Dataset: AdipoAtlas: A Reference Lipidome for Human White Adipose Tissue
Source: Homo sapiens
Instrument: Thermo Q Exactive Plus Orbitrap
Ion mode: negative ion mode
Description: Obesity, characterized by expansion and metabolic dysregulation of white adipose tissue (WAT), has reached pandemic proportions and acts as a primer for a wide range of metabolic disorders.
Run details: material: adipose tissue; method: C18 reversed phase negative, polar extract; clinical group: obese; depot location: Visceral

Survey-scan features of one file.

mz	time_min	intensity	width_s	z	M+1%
335.061	0.97	1.3e5	7	-	-
424.833	0.97	1.3e5	4	-	-
325.906	0.97	1.2e5	3	-	-
628.796	0.97	1.2e5	4	-	-
422.836	0.97	1.2e5	4	-	-
354.849	0.97	1.1e5	3	-	-
160.915	0.97	1.1e5	5	-	-
218.874	0.97	1.1e5	5	-	-
719.858	0.97	1.0e5	9	-	-
774.799	0.97	1.0e5	8	-	-
224.951	0.97	9.7e4	6	-	-
220.871	0.97	9.1e4	3	-	-
162.912	0.97	9.0e4	4	-	-
816.825	0.97	8.8e4	10	-	-
976.764	0.97	8.5e4	6	-	-
174.898	0.97	7.5e4	10	-	-
461.881	0.97	6.9e4	4	-	-
140.968	0.97	6.9e4	3	-	-
305.079	0.97	6.8e4	8	-	-
313.881	0.97	6.2e4	4	-	-
690.879	0.97	6.2e4	9	-	-
529.868	0.97	5.9e4	4	-	-
275.075	0.97	5.8e4	8	-	-
101.981	0.97	5.8e4	8	-	-
403.048	0.97	5.7e4	7	-	-
1044.751	0.97	5.5e4	7	1	104
597.856	0.97	5.4e4	3	-	-
1124.764	0.97	4.8e4	6	-	-
777.816	0.97	4.8e4	8	-	-
187.934	0.97	4.3e4	3	-	-
731.834	0.97	4.3e4	3	-	-
170.944	0.98	1.2e6	5	-	-
646.856	0.98	1.1e6	5	1	10
197.963	0.98	6.9e5	5	-	-
401.925	0.98	5.7e5	4	-	-
178.815	0.98	5.7e5	11	-	-
176.993	0.98	5.3e5	6	-	-
782.831	0.98	4.5e5	10	1	22
226.995	0.98	3.0e5	11	-	-
157.872	0.98	2.9e5	4	-	-
605.888	0.98	2.8e5	4	-	-
224.803	0.98	2.4e5	6	-	-
986.793	0.98	2.4e5	6	1	38
243.062	0.98	1.6e5	9	-	-
772.802	0.98	1.5e5	8	-	-
380.956	0.98	1.2e5	5	-	-
163.088	0.98	1.2e5	6	-	-
103.976	0.98	1.2e5	5	-	-
146.906	0.98	1.2e5	5	-	-
148.904	0.98	1.1e5	5	-	-
226.802	0.98	1.1e5	5	-	-
244.981	0.98	1.1e5	7	-	-
468.896	0.98	1.1e5	5	-	-
842.786	0.98	1.0e5	4	-	-
663.846	0.98	1.0e5	4	-	-
393.894	0.98	9.9e4	4	-	-
400.909	0.98	9.4e4	6	-	-
163.043	0.98	9.2e4	5	-	-
817.824	0.98	9.0e4	3	-	-
516.930	0.98	8.8e4	4	-	-
232.897	0.98	8.6e4	4	-	-
741.862	0.98	8.3e4	6	-	-
436.859	0.98	8.0e4	4	-	-
685.864	0.98	8.0e4	9	-	-
743.823	0.98	7.9e4	3	1	55
134.047	0.98	7.4e4	4	-	-
952.798	0.98	6.9e4	6	-	-
680.850	0.98	6.0e4	10	-	-
154.974	0.98	5.8e4	4	-	-
640.821	0.98	5.6e4	3	-	-
672.859	0.98	5.6e4	10	-	-
302.939	0.98	5.1e4	3	-	-
179.056	0.98	4.6e4	11	-	-
652.905	0.98	4.5e4	2	-	-
562.805	0.98	3.9e4	4	-	-
196.028	0.98	3.8e4	4	-	-
135.031	0.98	1.3e6	11	1	7
724.873	0.98	9.1e5	9	1	13
155.874	0.98	8.1e5	7	-	-
792.860	0.98	5.1e5	11	1	16
267.073	0.98	2.9e5	10	-	-
203.019	0.98	2.5e5	9	-	-
126.905	0.98	2.1e5	6	-	-
312.968	0.98	2.0e5	5	-	-
928.835	0.98	1.9e5	11	1	20
213.964	0.98	1.9e5	6	-	-
157.871	0.98	1.8e5	4	-	-
271.006	0.98	1.6e5	8	-	-
139.007	0.98	1.5e5	9	-	-
753.852	0.98	1.4e5	7	2	55
487.306	0.98	1.4e5	11	1	28
787.846	0.98	1.3e5	10	1	57
673.875	0.98	1.1e5	5	-	-
855.833	0.98	1.1e5	6	-	-
197.043	0.98	1.1e5	7	-	-
151.026	0.98	1.0e5	13	-	-
889.826	0.98	9.8e4	9	1	62
448.943	0.98	9.7e4	4	-	-
748.837	0.98	9.4e4	9	-	-
166.964	0.98	9.2e4	5	-	-
1020.786	0.98	8.8e4	5	-	-
1132.796	0.98	8.7e4	8	-	-
124.991	0.98	8.0e4	7	-	-
1088.773	0.98	6.4e4	6	-	-
846.803	0.98	6.3e4	4	-	-
914.791	0.98	6.2e4	6	-	-
845.803	0.98	6.2e4	8	-	-
312.095	0.98	6.2e4	10	-	-
319.101	0.98	6.1e4	6	-	-
584.918	0.98	4.4e4	4	-	-
1195.768	0.98	4.2e4	3	-	-
187.061	0.98	4.2e4	13	-	-
860.847	0.99	2.7e5	12	1	17
229.941	0.99	2.3e5	10	-	-
497.334	0.99	1.4e5	13	-	-
295.140	0.99	1.3e5	10	-	-
246.950	0.99	1.2e5	10	-	-
251.114	0.99	1.1e5	10	-	-
159.869	0.99	1.1e5	7	-	-
374.222	0.99	1.0e5	11	-	-
210.884	0.99	9.1e4	10	-	-
195.066	0.99	8.9e4	9	-	-
536.884	0.99	8.5e4	7	-	-
957.813	0.99	7.1e4	10	-	-
1190.753	0.99	6.3e4	9	-	-
363.127	0.99	5.8e4	3	-	-
264.934	0.99	5.2e4	7	-	-
124.007	0.99	5.1e4	6	-	-
383.192	0.99	4.4e4	7	-	-
131.035	0.99	4.3e4	51	-	-
127.015	0.99	3.7e4	10	-	-
173.082	1.00	8.3e5	3	-	-
207.087	1.00	1.6e5	9	-	-
211.018	1.00	1.5e5	9	-	-
164.072	1.00	1.4e5	12	-	-
168.989	1.00	9.2e4	7	-	-
332.922	1.00	8.4e4	7	-	-
187.022	1.00	7.9e4	6	-	-
923.820	1.00	7.4e4	9	-	-
181.051	1.00	7.4e4	13	-	-
196.023	1.00	6.9e4	9	-	-
604.872	1.00	6.8e4	7	-	-
339.166	1.00	6.7e4	8	-	-
182.009	1.00	6.6e4	6	-	-
885.811	1.00	6.4e4	9	-	-
231.049	1.00	6.1e4	7	-	-
130.087	1.00	6.0e4	12	-	-
152.083	1.00	5.2e4	6	-	-
1258.740	1.00	4.2e4	8	-	-
452.238	1.00	4.2e4	9	-	-
102.902	1.00	4.1e4	10	-	-
234.934	1.00	3.9e4	5	-	-
224.039	1.00	3.8e4	5	-	-
128.035	1.01	1.9e5	9	-	-
204.124	1.01	1.9e5	13	-	-
163.061	1.01	1.3e5	10	-	-
119.035	1.01	1.2e5	9	-	-
1054.781	1.01	9.3e4	12	-	-
894.841	1.01	8.4e4	8	-	-
232.059	1.01	7.0e4	10	-	-
132.049	1.01	5.1e4	11	-	-
276.956	1.01	5.0e4	8	-	-
418.933	1.01	4.3e4	6	-	-
1200.783	1.01	4.0e4	7	-	-
157.012	1.02	9.4e5	9	1	5
112.988	1.02	3.0e5	8	-	-
139.897	1.02	2.2e5	8	-	-
292.987	1.02	2.0e5	14	-	-
360.974	1.02	2.0e5	15	-	-
111.020	1.02	1.6e5	12	-	-
146.983	1.02	1.3e5	7	-	-
215.054	1.02	1.1e5	11	-	-
821.839	1.02	9.8e4	11	-	-
141.895	1.02	9.2e4	9	-	-
991.807	1.02	8.1e4	10	-	-
141.894	1.02	6.7e4	11	-	-
143.035	1.02	5.9e4	11	-	-
169.051	1.02	5.2e4	15	-	-
208.918	1.02	3.9e4	7	-	-
148.980	1.02	3.9e4	7	-	-
224.999	1.03	1.6e5	7	-	-
444.094	1.03	1.5e5	7	-	-
758.866	1.03	1.3e5	10	-	-
826.854	1.03	9.3e4	9	-	-
171.027	1.03	9.0e4	9	-	-
1064.809	1.03	8.9e4	13	-	-
213.038	1.03	7.9e4	11	-	-
962.828	1.03	7.2e4	5	-	-
498.338	1.03	4.0e4	11	-	-
446.092	1.04	9.3e4	7	-	-
142.996	1.04	7.9e4	8	-	-
138.913	1.04	7.1e4	10	-	-
1059.794	1.04	4.1e4	6	-	-
140.911	1.04	3.9e4	6	-	-
201.038	1.04	3.9e4	10	-	-
377.044	1.04	3.8e4	6	-	-
172.901	1.04	3.3e5	10	-	-
112.988	1.04	1.3e5	7	-	-
174.899	1.04	1.2e5	8	-	-
232.929	1.04	8.6e4	10	-	-
